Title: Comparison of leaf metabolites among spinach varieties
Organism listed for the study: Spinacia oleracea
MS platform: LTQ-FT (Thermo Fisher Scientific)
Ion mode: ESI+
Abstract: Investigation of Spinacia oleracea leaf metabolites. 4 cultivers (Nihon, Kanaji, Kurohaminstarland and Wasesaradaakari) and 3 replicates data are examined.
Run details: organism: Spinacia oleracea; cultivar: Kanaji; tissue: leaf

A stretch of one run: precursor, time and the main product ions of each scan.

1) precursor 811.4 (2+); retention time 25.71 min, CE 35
# m/z  Relative
666.2  137
680.4  650
722.9  151
727.8  46
728.5  35
736.8  1000
737.4  243
788.5  268
793.7  122
995.4  41
1065.5  47
1066.5  90
1164.5  92
1165.5  190
1166.6  67
1221.6  41
1222.5  58
1223.6  38

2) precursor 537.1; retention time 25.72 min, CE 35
# m/z  Relative
361.1  1000

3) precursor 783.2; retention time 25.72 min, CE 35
# m/z  Relative
344.1  186
359.1  1000
607.1  71

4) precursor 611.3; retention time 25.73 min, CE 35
# m/z  Relative
195.2  98
196.2  73
366.2  81
367.2  96
368.2  52
369.2  94
370.3  74
397.2  336
398.2  548
399.2  735
437.1  104
438.1  91
448.2  167
449.2  671
450.2  1000
578.4  55
579.4  329
593.3  48

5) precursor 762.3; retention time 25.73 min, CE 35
# m/z  Relative
453.3  446
600.2  1000
615.2  32

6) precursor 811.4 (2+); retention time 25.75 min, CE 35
# m/z  Relative
665.8  52
666.5  111
680.2  549
681.0  91
723.0  162
728.1  57
736.9  1000
788.6  197
793.3  52
794.1  48
995.5  30
1065.4  51
1066.4  55
1164.6  83
1165.5  163
1166.5  48
1221.6  49
1222.5  64

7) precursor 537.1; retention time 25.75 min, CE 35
# m/z  Relative
347.2  60
361.1  1000

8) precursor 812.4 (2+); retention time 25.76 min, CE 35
# m/z  Relative
666.6  139
667.3  91
680.2  217
681.1  651
681.9  124
723.0  104
723.9  107
729.2  49
737.0  623
737.9  1000
789.4  341
794.6  199
1066.4  65
1165.5  107
1166.6  156
1167.5  148
1223.5  63
1224.5  65

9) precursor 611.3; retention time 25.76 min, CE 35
# m/z  Relative
195.1  127
196.2  90
366.3  114
367.3  105
368.3  80
369.2  86
397.2  402
398.3  619
399.3  860
437.2  106
438.2  109
448.2  263
449.2  583
450.2  1000
578.8  123
579.4  316
593.3  85
594.2  60

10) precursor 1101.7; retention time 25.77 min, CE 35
# m/z  Relative
339.2  47
485.3  199
486.2  109
487.0  42
607.3  113
608.3  84
620.0  62
647.3  171
648.2  206
665.3  463
666.3  1000
821.1  46
891.2  38
892.4  76
971.4  123
989.6  49
1044.4  229
1084.6  400

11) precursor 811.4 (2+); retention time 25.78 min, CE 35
# m/z  Relative
666.2  81
667.0  51
680.2  424
680.9  113
722.7  99
728.1  49
736.9  1000
737.9  46
788.5  171
793.6  68
995.5  34
1065.5  33
1066.5  50
1164.6  97
1165.5  115
1166.5  64
1221.6  37
1222.5  57

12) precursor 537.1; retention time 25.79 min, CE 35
# m/z  Relative
347.1  155
361.1  1000

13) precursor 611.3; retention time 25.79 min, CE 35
# m/z  Relative
195.2  108
196.1  84
236.2  68
366.3  94
367.2  89
369.1  82
370.3  119
397.2  337
398.2  697
399.2  759
436.2  70
437.2  114
438.1  141
448.2  260
449.2  711
450.2  1000
579.3  419
593.3  75

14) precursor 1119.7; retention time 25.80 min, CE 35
# m/z  Relative
393.3  354
466.2  152
740.4  107
763.2  378
830.6  486
1083.0  326
1093.1  1000
1101.0  254

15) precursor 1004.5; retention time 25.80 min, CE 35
# m/z  Relative
431.1  671
594.0  241
630.4  1000
662.5  534
702.0  355
713.5  309
810.1  765
830.4  823
842.4  726
928.1  427
947.4  755
982.6  673
991.7  882
993.5  660
995.0  344

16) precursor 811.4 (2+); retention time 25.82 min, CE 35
# m/z  Relative
666.3  153
680.3  787
722.9  199
727.8  39
728.5  44
736.7  1000
737.5  365
788.4  203
793.2  68
794.0  67
995.5  50
1065.4  53
1066.5  84
1164.5  102
1165.5  228
1166.5  62
1221.6  49
1222.4  80

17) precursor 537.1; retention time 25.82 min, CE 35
# m/z  Relative
347.1  226
361.1  1000

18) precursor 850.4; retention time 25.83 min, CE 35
# m/z  Relative
527.3  280
600.4  56
656.2  34
674.2  57
703.2  1000
775.3  63
814.4  42
832.3  84

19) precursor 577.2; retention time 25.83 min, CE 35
# m/z  Relative
329.1  1000

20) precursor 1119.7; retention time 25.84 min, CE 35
# m/z  Relative
514.3  49
668.2  389
719.4  139
777.9  34
925.0  129
961.4  186
1004.8  278
1025.0  191
1097.4  101
1101.6  234
1103.8  1000

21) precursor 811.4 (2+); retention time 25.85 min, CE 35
# m/z  Relative
666.2  162
667.0  36
679.8  120
680.5  445
722.7  129
723.4  40
728.2  54
736.3  181
737.0  1000
788.5  191
793.6  107
1065.5  42
1066.4  66
1164.5  81
1165.5  146
1166.6  55
1221.6  36
1222.5  69

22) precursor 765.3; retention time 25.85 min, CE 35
# m/z  Relative
401.1  61
532.2  32
550.3  215
576.1  424
594.0  62
608.1  625
673.1  68
689.3  86
697.2  88
705.1  103
715.2  172
729.1  117
733.1  1000
747.1  120

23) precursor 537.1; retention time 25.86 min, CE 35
# m/z  Relative
347.1  169
361.1  1000

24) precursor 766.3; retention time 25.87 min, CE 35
# m/z  Relative
402.2  36
550.1  79
551.1  187
576.1  153
577.2  406
595.1  62
608.2  224
609.1  474
674.3  58
690.3  70
698.1  110
706.3  126
715.4  45
716.1  193
730.2  137
733.4  288
734.2  1000
748.2  98

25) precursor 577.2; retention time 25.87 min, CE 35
# m/z  Relative
329.1  1000

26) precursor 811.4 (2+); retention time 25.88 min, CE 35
# m/z  Relative
665.9  40
666.5  139
680.2  544
681.0  143
722.4  62
723.1  128
736.7  1000
737.5  277
788.4  207
793.6  139
994.3  39
995.4  41
1065.4  58
1066.4  73
1164.5  106
1165.4  182
1166.5  61
1222.5  93

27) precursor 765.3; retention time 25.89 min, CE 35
# m/z  Relative
401.3  37
550.2  222
564.1  40
576.2  453
594.1  73
608.0  643
673.3  58
689.1  108
697.2  81
705.1  120
715.2  174
729.2  123
733.2  1000
747.2  126

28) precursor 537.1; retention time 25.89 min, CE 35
# m/z  Relative
347.1  86
361.1  1000

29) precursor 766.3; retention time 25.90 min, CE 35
# m/z  Relative
550.1  102
551.2  176
576.1  169
577.2  347
595.0  50
608.0  312
609.0  548
674.0  94
690.3  76
698.2  74
706.2  104
715.1  42
716.1  192
729.2  41
730.2  125
733.3  348
734.2  1000
748.2  118

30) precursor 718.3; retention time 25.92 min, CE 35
# m/z  Relative
313.2  179
425.3  120
467.1  140
498.2  227
513.1  343
541.3  114
542.3  192
555.3  196
564.3  995
570.2  118
579.2  419
586.2  439
629.4  161
630.1  183
645.2  96
652.1  1000
695.3  179
700.0  116

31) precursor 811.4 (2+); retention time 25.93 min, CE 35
# m/z  Relative
665.8  59
666.6  135
680.1  510
680.9  99
722.3  62
723.0  127
736.7  1000
737.4  179
788.2  134
788.9  70
793.4  93
1065.4  50
1066.4  54
1164.5  122
1165.5  117
1166.5  51
1221.5  61
1222.5  47

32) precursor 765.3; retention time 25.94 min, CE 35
# m/z  Relative
401.2  49
550.1  207
576.1  399
594.2  54
608.1  598
673.2  67
689.1  77
697.2  87
705.2  105
715.2  182
729.1  128
733.1  1000
747.0  90

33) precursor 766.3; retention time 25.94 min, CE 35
# m/z  Relative
550.1  77
551.2  175
576.1  139
577.2  342
595.1  51
608.2  169
609.1  538
674.3  59
690.3  78
698.3  55
706.3  102
716.3  206
730.1  148
733.4  156
734.2  1000
748.2  92

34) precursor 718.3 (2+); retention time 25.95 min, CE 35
# m/z  Relative
313.2  221
498.3  142
513.2  240
533.2  161
541.6  159
556.0  181
564.1  1000
579.2  322
586.2  282
629.2  163
630.1  161
652.1  972
694.9  182
801.3  231
849.3  379
995.4  350
1127.3  284
1303.4  550

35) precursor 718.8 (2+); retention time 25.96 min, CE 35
# m/z  Relative
313.0  101
467.2  144
498.4  155
513.1  113
513.8  77
542.2  180
564.3  914
571.3  106
579.3  319
586.4  267
652.3  1000
695.2  115
849.3  314
850.3  90
995.2  127
1127.3  116
1303.3  333
1304.2  154

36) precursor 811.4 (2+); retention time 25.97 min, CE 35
# m/z  Relative
666.2  188
679.8  145
680.4  618
681.4  56
722.7  144
727.8  47
736.7  1000
737.5  299
788.2  164
788.9  89
794.0  90
995.4  68
1065.4  64
1066.4  83
1164.5  87
1165.6  218
1166.7  52
1222.5  92

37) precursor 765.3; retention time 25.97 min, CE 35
# m/z  Relative
401.2  50
550.2  232
576.2  413
594.2  55
608.0  606
673.2  72
689.3  58
697.2  67
705.2  113
715.1  183
729.2  112
733.2  1000
747.2  105

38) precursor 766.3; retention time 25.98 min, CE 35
# m/z  Relative
533.2  36
550.1  56
551.2  230
576.2  102
577.2  403
595.0  55
608.1  157
609.1  620
673.8  35
674.4  60
690.1  94
698.2  102
706.2  102
716.2  152
730.1  129
733.2  61
734.2  1000
748.1  112

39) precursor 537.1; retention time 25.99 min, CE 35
# m/z  Relative
361.1  1000

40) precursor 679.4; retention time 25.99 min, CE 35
# m/z  Relative
337.3  102
373.3  43
387.3  65
442.7  70
447.0  41
464.1  204
490.1  456
499.4  68
522.1  321
531.8  62
570.5  116
611.0  55
629.2  160
634.9  54
647.2  1000
660.8  44
661.5  85
666.9  114

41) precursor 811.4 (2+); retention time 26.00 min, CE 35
# m/z  Relative
665.9  41
666.5  137
680.2  538
680.8  150
722.8  151
728.0  44
736.8  1000
737.5  313
788.6  192
793.6  80
995.5  46
1065.5  41
1066.6  66
1164.6  67
1165.5  194
1166.6  50
1221.8  53
1222.6  74

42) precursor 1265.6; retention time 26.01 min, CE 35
# m/z  Relative
427.0  87
452.4  69
648.4  143
978.7  216
1109.9  328
1131.7  166
1241.3  1000

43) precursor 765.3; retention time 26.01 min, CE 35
# m/z  Relative
401.1  41
550.2  216
576.2  453
593.9  52
608.1  627
673.2  50
689.2  86
697.2  57
705.1  119
715.2  208
729.1  93
733.2  1000
747.1  127

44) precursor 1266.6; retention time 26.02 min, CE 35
# m/z  Relative
668.1  132
704.6  492
1229.3  619
1230.1  1000

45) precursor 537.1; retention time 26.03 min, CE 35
# m/z  Relative
361.1  1000

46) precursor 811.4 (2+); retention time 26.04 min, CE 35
# m/z  Relative
666.3  170
680.2  488
681.0  130
723.0  149
727.7  46
728.4  66
736.7  1000
737.5  295
788.4  138
789.1  63
793.6  130
1065.4  42
1066.4  89
1164.5  94
1165.5  175
1166.5  48
1221.7  59
1222.6  60

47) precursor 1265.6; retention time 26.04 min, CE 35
# m/z  Relative
757.5  172
866.4  229
875.6  211
891.3  278
940.9  1000
1005.8  94
1124.7  563

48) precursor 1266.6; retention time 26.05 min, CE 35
# m/z  Relative
542.2  236
591.2  134
810.5  66
831.8  200
1045.6  150
1077.0  232
1136.9  136
1144.3  115
1150.7  574
1163.3  138
1224.0  1000

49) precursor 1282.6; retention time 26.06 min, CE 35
# m/z  Relative
926.3  912
1044.8  150
1200.7  88
1210.9  821
1247.0  1000

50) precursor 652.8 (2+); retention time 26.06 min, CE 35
# m/z  Relative
345.0  61
347.1  230
348.2  341
498.4  618
504.4  150
513.2  1000
513.8  254
564.2  208
571.0  127
571.7  60
586.2  358
629.8  57
630.6  79
699.2  63
717.2  56
959.1  116
995.2  385
996.3  72

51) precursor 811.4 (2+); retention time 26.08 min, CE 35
# m/z  Relative
666.4  165
680.2  438
680.9  139
722.8  116
723.5  52
728.2  46
736.3  148
737.0  1000
737.8  37
788.5  188
793.6  96
1065.4  36
1066.5  87
1164.5  72
1165.5  146
1166.7  47
1221.7  35
1222.5  58

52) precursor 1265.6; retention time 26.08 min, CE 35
# m/z  Relative
477.1  455
520.4  518
559.2  230
1196.2  498
1198.8  1000

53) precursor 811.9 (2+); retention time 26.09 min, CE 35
# m/z  Relative
666.7  186
680.1  324
680.9  695
722.7  80
723.6  214
729.0  68
736.6  456
737.3  1000
737.9  353
789.1  353
793.7  76
794.5  163
1066.5  72
1164.5  96
1165.5  162
1166.5  174
1222.5  89
1223.6  103

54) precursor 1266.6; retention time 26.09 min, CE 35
# m/z  Relative
839.3  91
988.5  56
1172.2  142
1178.4  430
1208.4  413
1217.4  1000

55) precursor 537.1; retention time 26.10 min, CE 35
# m/z  Relative
361.1  1000

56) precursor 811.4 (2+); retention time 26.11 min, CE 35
# m/z  Relative
666.2  132
666.9  45
679.9  226
680.5  531
722.9  230
728.1  71
736.8  1000
737.5  292
788.5  267
793.6  112
995.4  48
1065.4  51
1066.4  76
1164.5  121
1165.5  200
1166.5  51
1221.7  49
1222.6  93

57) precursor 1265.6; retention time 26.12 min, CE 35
# m/z  Relative
670.4  210
867.1  71
909.4  259
957.0  106
1011.7  110
1044.9  157
1200.3  226
1251.4  1000

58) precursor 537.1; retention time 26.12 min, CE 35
# m/z  Relative
361.1  1000

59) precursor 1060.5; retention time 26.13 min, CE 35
# m/z  Relative
423.4  44
451.3  39
572.4  70
590.3  94
716.5  38
734.3  166
736.4  41
752.3  835
766.3  125
884.3  65
910.3  69
928.3  1000

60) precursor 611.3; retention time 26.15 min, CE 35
# m/z  Relative
195.2  147
196.2  111
361.2  348
362.2  288
363.2  557
365.2  77
366.3  102
367.2  107
369.2  79
397.3  419
398.3  628
399.2  729
437.2  104
438.2  90
448.2  195
449.2  732
450.2  1000
579.2  359
